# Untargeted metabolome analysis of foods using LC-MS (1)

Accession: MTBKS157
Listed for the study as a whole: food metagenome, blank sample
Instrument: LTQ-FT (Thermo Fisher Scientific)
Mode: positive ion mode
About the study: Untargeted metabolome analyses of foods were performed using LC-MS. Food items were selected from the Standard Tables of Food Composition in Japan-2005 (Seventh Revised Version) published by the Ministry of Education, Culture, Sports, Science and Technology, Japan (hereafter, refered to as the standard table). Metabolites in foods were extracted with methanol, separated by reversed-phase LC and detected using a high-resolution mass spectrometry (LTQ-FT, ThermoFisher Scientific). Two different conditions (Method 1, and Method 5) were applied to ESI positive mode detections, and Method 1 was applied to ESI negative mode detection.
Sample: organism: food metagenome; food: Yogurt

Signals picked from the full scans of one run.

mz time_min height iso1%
1175.427 46.51 1.3e6 132
1006.778 46.51 6.1e5 -
983.865 46.51 3.4e5 -
940.740 46.54 6.2e6 7
940.941 46.54 5.7e6 3
941.142 46.54 3.9e6 -
941.343 46.54 2.1e6 -
1175.677 46.54 1.8e6 85
1006.577 46.54 8.9e5 -
784.118 46.54 6.0e5 -
1006.176 46.54 4.9e5 49
783.951 46.54 4.4e5 168
1175.176 46.54 3.9e5 -
1171.127 46.54 3.5e5 -
1023.776 46.57 2.0e7 11
1279.477 46.57 2.4e6 25
1279.978 46.57 1.5e6 11
1279.228 46.57 1.3e6 156
940.342 46.57 1.3e6 -
853.320 46.57 8.5e5 98
1006.377 46.57 6.3e5 -
1024.126 46.57 6.1e5 -
940.519 46.57 5.7e5 -
1051.267 46.57 4.4e5 29
784.452 46.57 4.1e5 -
1023.479 46.57 3.8e5 30
1006.979 46.57 3.5e5 -
1064.566 46.57 3.3e5 -
1023.976 46.60 2.2e7 3
1024.176 46.60 1.7e7 1
1023.578 46.60 1.2e7 42
1024.378 46.60 1.0e7 -
1023.382 46.60 3.5e6 -
1051.695 46.60 7.1e5 -
853.153 46.60 5.9e5 162
1051.408 46.60 4.9e5 -
1051.838 46.60 4.5e5 -
1278.977 46.60 3.7e5 -
1051.982 46.60 3.3e5 -
509.277 46.66 1.9e6 50
1051.550 46.66 6.5e5 -
889.477 46.71 4.8e6 7
889.227 46.71 4.5e6 73
888.977 46.71 2.2e6 78
946.260 46.71 7.5e5 67
946.010 46.71 7.1e5 72
1250.930 46.71 4.1e5 -
835.460 46.71 3.7e5 42
1046.599 46.82 4.1e5 -
522.335 46.85 1.2e6 51
579.356 46.92 3.8e6 59
602.332 47.01 2.2e6 60
895.990 47.04 4.7e5 -
924.250 47.07 2.4e6 84
925.001 47.07 1.3e6 -
1084.018 47.07 8.5e5 -
1083.417 47.07 5.8e5 65
1083.320 47.07 4.5e5 -
1083.818 47.09 1.5e6 9
967.042 47.09 1.0e6 -
1093.360 47.09 9.2e5 -
1083.617 47.09 9.2e5 21
1084.219 47.09 5.8e5 -
1092.961 47.09 5.1e5 72
1093.763 47.09 4.8e5 -
1083.068 47.09 3.7e5 100
967.542 47.12 3.1e6 9
967.291 47.12 2.6e6 81
968.044 47.12 1.6e6 -
1054.808 47.12 1.2e6 12
924.000 47.12 1.0e6 -
1054.558 47.12 8.6e5 97
1093.161 47.12 7.4e5 24
1300.699 47.12 7.1e5 71
1093.562 47.12 5.5e5 -
1055.309 47.12 5.4e5 -
978.529 47.12 3.4e5 27
924.500 47.15 2.6e6 -
650.851 47.15 2.5e6 67
1068.312 47.15 5.0e5 17
1068.062 47.15 4.7e5 67
935.238 47.21 3.8e5 79
1014.284 47.21 3.7e5 -
935.489 47.24 4.2e5 -
981.528 47.27 8.0e5 19
981.278 47.27 7.5e5 109
982.030 47.27 4.0e5 -
990.660 47.36 4.0e5 -
990.231 47.36 3.7e5 34
1166.920 47.36 3.5e5 -
990.374 47.39 4.4e5 -
990.517 47.42 4.9e5 -
630.354 47.57 6.1e5 63
859.505 47.59 1.7e6 99
863.465 47.62 3.0e6 94
392.255 47.71 1.0e6 17
1478.801 47.74 3.5e5 -
986.285 47.79 5.9e5 -
986.033 47.79 4.5e5 133
986.451 47.79 4.4e5 -
986.533 47.79 3.8e5 -
910.493 47.79 3.6e5 -
602.349 47.79 3.5e5 64
986.201 47.82 6.7e5 -
1075.765 47.82 6.3e5 -
910.570 47.82 5.9e5 -
1076.038 47.82 4.4e5 -
1075.857 47.85 7.0e5 -
1075.948 47.85 6.7e5 -
1076.131 47.85 5.4e5 18
1075.672 47.85 5.1e5 -
1183.341 47.85 4.2e5 -
1314.493 47.85 3.9e5 147
1314.384 47.85 3.6e5 156
1183.143 47.85 3.4e5 -
851.453 47.88 4.7e5 -
1183.242 47.88 4.6e5 -
1183.442 47.88 4.6e5 -
1075.584 47.88 3.7e5 -
771.036 47.91 3.3e6 5
771.237 47.91 2.9e6 -
771.438 47.91 1.5e6 -
770.636 47.91 1.4e6 52
1101.338 47.91 9.7e5 -
963.206 47.91 6.2e5 50
562.950 47.91 4.0e5 -
690.498 47.91 3.8e5 -
613.778 47.91 3.8e5 -
962.239 47.91 3.8e5 -
1283.726 47.93 3.2e6 263
963.494 47.93 2.7e6 8
1101.195 47.93 1.4e6 -
1101.052 47.93 1.3e6 -
962.991 47.93 1.0e6 -
1100.908 47.93 9.9e5 17
962.951 47.93 7.3e5 64
1100.766 47.93 7.3e5 56
1101.482 47.93 6.7e5 -
1100.622 47.93 5.7e5 84
986.118 47.93 4.8e5 -
963.333 47.93 4.3e5 113
1418.758 47.93 4.3e5 43
1418.423 47.93 3.9e5 61
843.093 47.93 3.7e5 -
963.539 47.96 6.6e7 9
963.288 47.96 5.3e7 105
964.039 47.96 3.3e7 1
963.041 47.96 1.7e7 -
963.020 47.96 3.3e6 -
770.836 47.96 3.1e6 10
851.854 47.96 5.5e5 -
1183.544 47.96 3.6e5 -
517.715 47.96 3.4e5 -
1064.314 47.99 5.6e6 12
1064.065 47.99 4.1e6 125
852.054 47.99 4.5e5 -
1419.093 47.99 3.9e5 19
1064.816 48.02 3.4e6 -
974.280 48.02 2.4e6 94
1063.815 48.02 1.5e6 -
974.030 48.02 9.2e5 -
851.653 48.02 6.2e5 -
690.482 48.02 3.3e5 -
613.763 48.02 3.3e5 -
974.530 48.05 3.0e6 10
975.031 48.05 1.4e6 -
1233.637 48.05 5.3e5 -
1233.035 48.05 4.7e5 61
946.020 48.05 4.4e5 -
627.695 48.08 2.0e6 106
1233.236 48.08 6.1e5 18
941.038 48.10 7.5e6 111
1031.309 48.10 1.6e6 106
1233.437 48.10 5.3e5 -
945.769 48.10 3.8e5 109
463.291 48.19 5.4e6 20
1031.559 48.19 1.9e6 11
1032.060 48.19 8.5e5 -
925.581 48.19 6.4e5 51
1031.059 48.19 5.5e5 -
1032.311 48.19 4.9e5 -
897.712 48.37 1.6e6 -
897.512 48.37 1.2e6 29
898.114 48.37 9.3e5 -
1121.390 48.37 9.3e5 -
898.315 48.37 4.6e5 -
1121.886 48.40 4.2e6 14
1121.638 48.40 2.7e6 149
1122.389 48.40 2.5e6 4
897.913 48.40 1.4e6 -
897.312 48.40 4.2e5 -
901.118 48.43 4.2e5 -
1010.035 48.43 3.9e5 87
1160.867 48.52 4.6e5 81
1160.617 48.52 3.8e5 142
905.479 48.68 1.0e6 49
1156.723 48.80 3.9e5 -
1293.271 48.80 3.4e5 -
1445.778 48.82 5.1e5 -
665.388 48.85 3.0e6 116
1445.654 48.85 4.7e5 -
997.528 48.85 4.1e5 116
1051.750 48.85 4.0e5 -
1156.823 48.85 3.7e5 -
1051.932 48.85 3.6e5 34
1445.528 48.85 3.4e5 -
997.578 48.88 6.8e6 119
678.361 48.88 3.7e6 80
1051.659 48.88 4.3e5 -
1240.926 48.94 3.8e5 89
1080.648 48.94 3.4e5 -
1139.110 48.97 1.6e6 22
1138.860 48.97 1.0e6 141
1139.612 48.97 9.7e5 -
1235.171 48.97 3.5e5 -
1138.611 49.00 4.3e5 -
1051.841 49.00 4.1e5 -
911.689 49.00 3.4e5 -
911.489 49.03 4.1e5 -
1446.029 49.12 4.2e5 -
1021.554 49.28 4.8e5 -
959.524 49.31 3.8e6 7
1021.053 49.31 9.1e5 14
1020.803 49.31 6.9e5 107
1122.619 49.31 5.2e5 183
1060.313 49.31 5.0e5 20
959.274 49.34 3.4e6 81
960.027 49.34 1.5e6 4
959.026 49.34 1.4e6 -
1278.367 49.34 1.2e6 267
1281.202 49.41 3.3e5 137
1281.453 49.44 4.1e5 85
1333.288 49.47 6.6e5 10
837.802 49.50 8.5e5 163
1333.089 49.50 6.4e5 20
1333.489 49.50 4.8e5 -
1332.888 49.50 4.2e5 62
1333.690 49.50 3.7e5 -
609.335 49.57 3.5e5 15
951.514 49.69 8.6e5 11
696.060 49.69 5.7e5 26
951.915 49.69 5.6e5 -
715.910 49.72 7.7e6 85
1189.138 49.72 2.7e6 18
1189.639 49.72 1.9e6 6
1188.890 49.72 1.8e6 151
951.714 49.72 9.4e5 5
658.892 49.72 8.8e5 79
952.115 49.72 3.6e5 -
891.482 49.75 1.5e6 99
1043.587 49.75 1.1e6 119
951.313 49.75 4.9e5 41
778.095 49.75 4.9e5 133
1188.642 49.75 4.9e5 -
696.728 49.75 4.4e5 -
696.394 49.78 7.4e5 8
504.793 49.81 5.0e5 34
1008.581 49.81 3.9e5 52
1054.120 49.99 5.3e6 132
703.082 49.99 4.1e6 127
967.026 50.18 7.8e5 11
966.775 50.18 6.3e5 103
967.528 50.18 3.8e5 -
931.515 50.24 2.9e6 7
931.265 50.24 2.5e6 94
931.016 50.24 9.8e5 -
1241.355 50.24 8.7e5 116
934.473 50.24 4.2e5 46
1242.358 50.24 4.1e5 10
932.018 50.28 1.2e6 2
1242.023 50.33 6.9e5 -
1077.582 50.48 1.3e6 130
1077.831 50.52 1.8e6 14
1078.334 50.52 1.1e6 5
1077.334 50.52 5.4e5 -
1360.751 50.66 3.3e5 261
1017.051 50.69 7.2e6 11
1016.802 50.69 5.6e6 108
1017.553 50.69 3.7e6 3
1016.555 50.69 2.0e6 -
1355.076 50.69 1.8e6 242
1016.529 50.76 3.4e5 -
781.431 51.03 6.7e5 93
995.546 51.16 5.0e5 180
1056.573 51.23 6.9e5 11
1056.324 51.26 5.8e5 95
914.503 51.50 3.8e6 201
853.805 51.60 7.5e5 143
1371.262 51.60 5.6e5 167
1052.552 51.66 2.4e6 60
526.778 51.71 8.9e5 55
775.785 51.74 1.7e7 141
1163.106 51.74 1.4e6 144
1163.172 51.77 1.4e7 158
1158.641 52.01 2.7e6 148
1167.160 52.01 5.4e5 139
772.761 52.04 3.4e6 148
1011.048 52.49 9.9e5 9
1010.798 52.49 7.8e5 103
1011.550 52.49 5.1e5 4
949.521 52.69 2.5e6 8
949.271 52.69 2.2e6 83
950.025 52.69 9.2e5 3
1265.033 52.69 8.6e5 233
949.023 52.69 7.5e5 -
1265.002 52.75 3.9e5 -
524.280 53.43 1.2e6 50
1047.553 53.47 1.0e6 52
932.197 53.47 4.8e5 175
1067.828 53.77 2.2e6 12
1067.579 53.77 1.7e6 116
1068.330 53.77 1.4e6 4
1067.332 53.77 6.0e5 -
957.023 53.77 4.3e5 10
956.772 53.81 3.5e5 91
1007.048 54.19 4.6e6 10
1006.799 54.19 3.6e6 98
1007.551 54.19 2.3e6 4
1006.551 54.19 1.4e6 -
1341.738 54.19 1.1e6 237
1002.560 54.77 6.4e5 9
1002.310 54.77 4.9e5 101
1003.063 54.77 3.3e5 2
253.085 73.17 5.7e6 10
505.164 73.17 1.0e6 31
254.089 73.29 4.4e5 6
253.085 73.46 1.2e6 -
282.279 104.96 7.5e5 15
